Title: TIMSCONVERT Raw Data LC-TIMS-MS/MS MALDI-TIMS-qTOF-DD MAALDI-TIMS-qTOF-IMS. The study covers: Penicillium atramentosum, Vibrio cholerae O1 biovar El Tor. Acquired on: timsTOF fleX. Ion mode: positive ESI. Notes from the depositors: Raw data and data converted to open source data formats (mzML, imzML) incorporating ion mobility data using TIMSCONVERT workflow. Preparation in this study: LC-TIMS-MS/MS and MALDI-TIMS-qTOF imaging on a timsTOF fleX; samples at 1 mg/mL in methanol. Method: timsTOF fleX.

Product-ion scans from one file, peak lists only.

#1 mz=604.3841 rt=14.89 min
"m/z","Relative intensity"
"263.165","999"
"177.132","787"
"604.387","746"
"207.105","513"
"163.076","319"
"121.068","291"
"263.170","280"
"475.238","212"
"264.163","208"
"163.080","194"
"602.399","133"
"475.317","124"
"476.241","108"
"179.133","105"
"163.062","90"
"515.214","90"
"208.107","87"
"531.285","85"
"317.206","81"
"178.136","79"
"219.137","79"
"589.369","73"
"602.446","56"
"533.308","51"

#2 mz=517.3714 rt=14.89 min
"m/z","Relative intensity"
"517.372","999"
"517.368","470"
"118.123","376"
"517.375","363"
"118.126","333"
"500.266","196"

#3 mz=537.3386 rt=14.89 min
"m/z","Relative intensity"
"537.341","999"
"537.345","967"
"537.337","403"
"537.334","142"
"97.027","62"
"105.070","59"
"384.206","57"
"242.926","48"
"127.037","47"
"199.100","45"
"535.368","45"
"98.034","38"
"111.041","38"
"468.161","36"
"453.220","35"
"535.328","25"
"130.026","23"
"535.357","22"
"535.383","21"
"156.076","8"
"278.270","8"

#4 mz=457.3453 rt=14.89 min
"m/z","Relative intensity"
"457.347","999"
"457.351","567"
"111.043","234"
"199.080","193"
"130.161","187"
"390.248","179"
"441.330","121"
"159.969","91"
"203.034","58"

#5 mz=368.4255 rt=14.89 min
"m/z","Relative intensity"
"368.426","999"
"368.429","879"
"368.432","637"
"368.420","285"
"368.435","148"
"368.672","32"
"368.174","15"

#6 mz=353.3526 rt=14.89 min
"m/z","Relative intensity"
"353.354","999"
"353.357","403"
"353.351","301"
"353.348","135"
"97.102","133"
"283.256","131"
"310.348","131"
"125.135","112"
"112.077","96"
"201.244","88"

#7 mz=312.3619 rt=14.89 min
"m/z","Relative intensity"
"312.367","999"
"312.364","482"
"312.431","37"

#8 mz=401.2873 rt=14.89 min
"m/z","Relative intensity"
"401.289","999"
"401.292","371"
"401.286","323"
"201.080","53"
"234.885","39"
"317.124","31"
"356.232","29"
"259.064","5"

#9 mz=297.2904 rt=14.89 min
"m/z","Relative intensity"
"297.290","999"
"186.224","510"
"297.293","411"
"186.228","303"
"255.288","249"
"297.287","246"
"280.306","240"
"155.185","207"
"97.105","189"
"97.102","171"
"280.266","171"
"254.284","111"
"254.289","66"

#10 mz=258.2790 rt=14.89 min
"m/z","Relative intensity"
"258.281","999"
"240.273","167"

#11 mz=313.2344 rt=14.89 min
"m/z","Relative intensity"
"313.236","999"
"313.239","449"
"230.119","64"
"146.064","44"
"168.121","39"
"268.203","26"

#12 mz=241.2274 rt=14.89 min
"m/z","Relative intensity"
"198.224","999"
"241.224","603"
"97.104","283"

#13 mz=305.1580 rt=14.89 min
"m/z","Relative intensity"
"305.159","999"
"305.161","789"
"305.156","207"
"264.939","72"
"184.982","65"
"188.033","59"
"265.143","58"
"263.996","55"
"126.975","38"
"221.006","9"

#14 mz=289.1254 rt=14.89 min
"m/z","Relative intensity"
"289.129","999"
"289.126","351"
"257.099","146"
"257.107","128"

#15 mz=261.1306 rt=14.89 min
"m/z","Relative intensity"
"261.133","999"
"234.055","47"

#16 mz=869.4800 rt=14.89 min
"m/z","Relative intensity"
"869.476","999"
"869.485","903"
"869.490","504"
"644.691","259"
"860.529","250"
"867.585","250"
"801.495","207"
"867.571","159"
"867.464","139"

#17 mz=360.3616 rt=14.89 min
"m/z","Relative intensity"
"360.366","999"
"360.363","233"
"119.090","71"
"119.088","69"
"241.273","66"
"104.064","59"
"119.085","48"

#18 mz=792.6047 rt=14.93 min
"m/z","Relative intensity"
"130.161","999"
"130.163","697"
"128.146","193"
"130.159","159"
"128.144","122"
"118.126","90"
"131.165","90"
"131.163","87"
"792.612","81"
"129.105","80"
"128.151","77"
"790.589","66"
"128.108","58"
"223.208","55"
"119.126","41"
"790.621","40"
"792.604","29"
"369.297","25"
"790.630","22"

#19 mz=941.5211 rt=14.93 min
"m/z","Relative intensity"
"941.528","999"
"939.613","289"
"939.483","160"
"901.437","53"

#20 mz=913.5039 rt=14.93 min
"m/z","Relative intensity"
"913.509","999"
"134.090","219"
"480.939","182"
"214.118","162"
"473.022","154"
"911.480","120"
"911.561","91"
"852.413","68"
"911.609","65"

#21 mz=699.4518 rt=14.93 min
"m/z","Relative intensity"
"699.453","999"
"99.084","85"
"679.552","46"
"409.341","35"

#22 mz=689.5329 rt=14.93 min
"m/z","Relative intensity"
"689.537","999"
"687.447","194"
"95.087","175"
"195.102","134"
"621.562","90"
"687.083","48"
"517.426","21"
"686.486","21"

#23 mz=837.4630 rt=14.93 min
"m/z","Relative intensity"
"837.461","999"
"837.452","514"
"837.457","442"
"837.466","406"
"826.472","279"
"837.470","271"
"825.445","267"
"833.506","219"
"205.050","215"
"837.475","203"
"822.510","183"
"825.473","119"
"832.461","111"
"684.046","100"
"833.510","96"
"835.487","92"
"833.519","84"
"834.523","40"

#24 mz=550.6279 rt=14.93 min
"m/z","Relative intensity"
"550.631","999"
"550.668","50"
"550.991","27"
"550.316","19"
"550.850","18"

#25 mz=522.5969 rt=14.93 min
"m/z","Relative intensity"
"522.600","999"
"522.604","826"
"522.597","701"
"522.590","197"
"520.839","27"

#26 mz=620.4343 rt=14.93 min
"m/z","Relative intensity"
"620.436","999"
"620.444","763"
"620.440","356"
"165.090","236"
"103.055","216"
"149.098","205"
"133.089","187"
"278.220","174"
"234.195","138"
"147.080","134"
"604.418","118"
"342.235","109"
"321.244","105"
"608.294","100"
"131.069","93"
"618.473","93"
"618.430","89"
"618.414","85"
"147.082","73"
"511.133","58"
"618.442","56"
"592.284","49"
"177.037","24"
"603.416","22"

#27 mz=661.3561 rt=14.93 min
"m/z","Relative intensity"
"661.360","999"
"661.356","517"
"661.352","303"
"661.348","229"
"661.365","132"
"255.063","75"
"591.339","60"
"209.123","57"
"544.294","27"
"659.362","19"
"546.113","13"
"659.123","10"
"496.298","9"

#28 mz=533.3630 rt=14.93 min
"m/z","Relative intensity"
"533.367","999"
"533.370","986"
"533.363","176"
"315.155","60"
"387.263","54"
"447.108","53"
"475.207","48"

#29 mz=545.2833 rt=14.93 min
"m/z","Relative intensity"
"111.044","999"
"543.365","504"
"345.044","322"
"458.927","313"
"510.990","313"
"485.051","304"
"487.201","235"
"527.246","113"
"336.935","96"

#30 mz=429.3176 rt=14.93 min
"m/z","Relative intensity"
"429.322","999"
"429.312","498"
"429.315","341"
"429.318","323"
"292.227","157"
"256.231","141"
"399.250","123"
"387.179","114"
"360.225","71"

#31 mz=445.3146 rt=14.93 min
"m/z","Relative intensity"
"445.319","999"
"445.316","645"
"445.312","148"
"445.309","135"
"147.084","54"
"377.223","38"
"201.134","36"
"377.210","35"
"310.137","32"
"133.065","20"
"417.034","14"
"184.125","9"

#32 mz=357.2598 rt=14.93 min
"m/z","Relative intensity"
"357.265","999"
"357.262","563"
"357.259","220"
"145.100","75"
"232.096","67"
"151.066","56"
"316.194","52"
"288.160","44"
"178.079","17"

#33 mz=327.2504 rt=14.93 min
"m/z","Relative intensity"
"327.253","999"
"327.250","588"
"327.248","284"
"291.081","76"
"212.190","43"
"143.123","28"

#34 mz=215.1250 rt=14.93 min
"m/z","Relative intensity"
"215.130","999"
"215.128","440"
"215.132","347"
"215.160","147"
"215.237","20"

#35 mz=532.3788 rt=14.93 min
"m/z","Relative intensity"
"515.357","999"
"147.048","761"
"122.069","742"
"413.135","476"
"177.110","200"

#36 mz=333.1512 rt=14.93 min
"m/z","Relative intensity"
"333.154","999"
"333.151","320"
"116.054","61"
"158.965","58"
"214.042","25"

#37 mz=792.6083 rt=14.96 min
"m/z","Relative intensity"
"130.161","999"
"790.634","55"
"131.163","54"
"118.123","53"
"792.599","51"
"569.411","40"
"792.617","37"
"792.608","36"
"790.585","35"
"131.169","35"
"158.969","35"
"128.146","33"
"116.108","32"
"117.110","27"
"130.105","25"
"109.106","18"
"388.141","17"
"637.461","16"
"722.607","15"
"349.243","15"
"129.106","14"

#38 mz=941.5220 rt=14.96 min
"m/z","Relative intensity"
"941.528","999"
"938.601","114"
"939.560","87"
"781.525","65"
"810.342","65"
"396.806","58"
"898.114","58"
"189.129","55"
"879.406","19"

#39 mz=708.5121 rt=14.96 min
"m/z","Relative intensity"
"708.513","999"
"708.522","329"
"665.459","252"
"663.463","218"
"683.889","200"
"663.451","192"
"607.390","155"
"706.618","118"
"664.449","115"

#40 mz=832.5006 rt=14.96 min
"m/z","Relative intensity"
"105.072","999"
"832.502","881"
"832.507","653"
"105.070","598"
"832.511","515"
"121.066","366"
"148.086","354"
"147.082","322"
"832.489","279"
"765.422","260"
"131.086","256"
"107.968","244"
"133.089","228"
"433.148","228"
"669.423","224"
"149.098","197"
"805.392","177"
"544.353","173"
"768.516","165"
"133.087","157"
"830.452","138"
"165.094","98"
"627.351","43"
"766.410","39"

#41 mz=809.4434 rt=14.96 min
"m/z","Relative intensity"
"809.447","999"
"127.034","110"
"112.051","103"
"120.092","101"
"629.328","85"
"727.308","80"
"115.114","76"
"603.148","75"
"807.429","61"

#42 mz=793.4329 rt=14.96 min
"m/z","Relative intensity"
"793.436","999"
"793.431","893"
"793.445","413"
"793.440","239"
"793.427","228"
"793.422","160"
"557.323","83"
"657.064","83"
"791.256","59"
"560.322","58"
"611.349","54"
"776.232","51"
"791.461","37"
"791.412","34"
"532.199","16"
"790.794","16"

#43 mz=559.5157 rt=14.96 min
"m/z","Relative intensity"
"559.522","999"
"503.417","107"
"102.132","93"
"107.074","81"
"137.133","29"
"443.137","25"

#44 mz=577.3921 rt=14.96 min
"m/z","Relative intensity"
"577.399","999"
"577.396","825"
"577.392","445"
"577.388","177"
"208.180","132"
"559.384","109"
"350.262","74"
"165.094","63"
"172.107","58"
"508.286","51"
"575.419","51"
"399.256","46"
"277.219","43"
"150.079","42"
"520.154","33"
"266.168","30"
"559.376","22"
"425.301","19"
"575.267","18"

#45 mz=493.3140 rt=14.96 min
"m/z","Relative intensity"
"493.317","999"
"493.313","594"
"493.320","422"
"339.146","97"
"112.051","96"
"271.149","89"
"322.043","62"
"112.052","56"
"491.357","42"

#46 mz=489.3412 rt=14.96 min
"m/z","Relative intensity"
"489.341","999"
"489.345","471"
"489.338","455"
"489.348","378"
"100.076","73"
"487.361","65"
"117.991","58"
"483.093","54"
"427.209","27"
"385.180","21"
"487.358","18"

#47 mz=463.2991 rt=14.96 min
"m/z","Relative intensity"
"463.304","999"
"463.298","855"
"463.301","721"
"379.248","546"
"98.033","351"
"461.334","291"
"391.254","282"
"408.376","277"
"201.051","273"

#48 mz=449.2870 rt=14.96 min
"m/z","Relative intensity"
"449.289","999"
"449.293","518"
"449.283","305"
"449.286","154"
"127.037","95"
"127.039","91"
"98.037","87"
"115.079","72"
"111.043","68"
"95.047","63"
"253.232","62"
"251.212","58"
"335.124","57"
"366.242","55"
"171.066","53"
"112.051","49"
"156.076","38"
"245.150","24"

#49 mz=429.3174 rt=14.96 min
"m/z","Relative intensity"
"429.318","999"
"429.322","450"
"95.087","333"
"389.141","209"
"332.229","36"

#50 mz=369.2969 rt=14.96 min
"m/z","Relative intensity"
"369.300","999"
"369.297","202"
"270.319","62"
"304.182","34"
"109.103","14"

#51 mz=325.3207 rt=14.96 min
"m/z","Relative intensity"
"325.324","999"
"325.321","506"
"325.318","174"
"182.155","142"
"199.182","131"
"181.199","109"
"199.184","74"
